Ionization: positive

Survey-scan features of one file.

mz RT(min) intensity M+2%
110.002 0.71 6.9e2 -
223.986 0.71 2.3e2 32
111.009 0.71 2.1e2 -
112.006 0.72 2.0e2 -
200.970 0.72 1.8e2 -
114.100 0.74 2.9e2 -
131.127 0.74 2.8e2 -
290.841 0.79 3.3e3 35
542.721 0.79 1.6e3 -
458.762 0.79 1.2e3 -
632.643 0.79 8.6e2 -
544.722 0.79 8.5e2 -
716.602 0.79 8.1e2 -
800.564 0.79 6.1e2 -
884.525 0.79 4.8e2 -
802.564 0.79 4.7e2 -
464.722 0.79 4.6e2 -
886.524 0.79 4.3e2 -
968.487 0.79 3.5e2 -
1054.448 0.79 3.4e2 -
794.606 0.79 3.1e2 -
626.685 0.79 3.0e2 -
722.571 0.79 2.7e2 -
1136.416 0.79 2.6e2 -
888.522 0.79 2.1e2 -
964.525 0.79 2.1e2 -
972.482 0.79 2.1e2 -
636.638 0.79 1.9e2 -
1306.339 0.79 1.7e2 -
122.921 0.79 1.2e3 -
208.882 0.79 6.9e2 -
460.761 0.79 5.9e2 -
124.922 0.79 2.8e2 -
214.845 0.79 2.6e2 -
374.803 0.79 2.5e2 -
251.026 0.80 1.1e3 -
532.693 0.80 5.2e2 -
418.946 0.80 4.3e2 -
601.760 0.80 2.0e2 -
181.959 0.81 8.9e2 -
112.894 0.81 4.3e2 -
334.987 0.81 4.1e2 -
253.027 0.81 3.1e2 -
222.985 0.82 1.2e3 -
208.970 0.82 8.1e2 -
213.070 0.82 7.4e2 -
224.985 0.82 2.5e2 -
176.121 0.83 3.8e2 -
222.027 0.83 2.0e2 -
240.862 0.84 2.6e2 -
139.913 0.84 2.3e2 -
147.073 0.85 4.2e2 -
258.106 0.85 1.8e2 -
104.098 0.85 6.5e2 -
148.056 0.86 5.1e2 -
219.022 0.87 2.4e2 15
455.108 0.89 4.9e2 -
353.080 0.90 3.0e2 -
323.070 0.91 2.7e2 -
263.011 0.92 5.0e2 -
458.181 0.92 2.8e2 -
543.123 0.93 6.4e2 -
723.188 0.93 5.8e2 18
383.073 0.93 5.8e2 -
490.169 0.93 4.9e2 -
325.106 0.93 4.5e2 -
783.208 0.93 2.9e2 -
343.117 0.93 2.2e2 -
448.158 0.93 2.1e2 -
244.088 0.94 5.8e2 -
344.079 0.94 5.0e2 -
664.109 0.94 4.3e2 -
182.027 0.94 4.1e2 -
482.099 0.94 3.1e2 -
461.989 0.94 2.8e2 -
127.037 0.94 2.4e2 -
820.067 0.94 2.1e2 -
261.033 0.94 2.0e2 -
804.106 0.94 1.8e2 -
318.035 1.18 3.7e2 -
182.027 1.29 2.8e2 -
344.078 1.29 2.4e2 -
280.081 1.33 2.3e2 -
333.999 1.36 1.9e2 14
150.056 1.45 1.9e2 -
179.045 1.47 4.1e2 7
310.083 1.47 3.7e2 -
705.073 1.47 1.9e2 34
974.199 1.48 6.3e2 36
308.070 1.49 2.2e3 -
309.091 1.49 6.4e2 -
482.098 1.52 2.7e2 -
332.991 1.56 1.9e2 -
318.035 1.61 3.5e2 -
280.079 1.62 9.1e2 8
639.111 1.62 5.6e2 21
360.036 1.62 3.1e2 12
118.027 1.63 1.2e3 -
360.033 1.63 3.1e2 12
1052.065 1.63 2.1e2 49
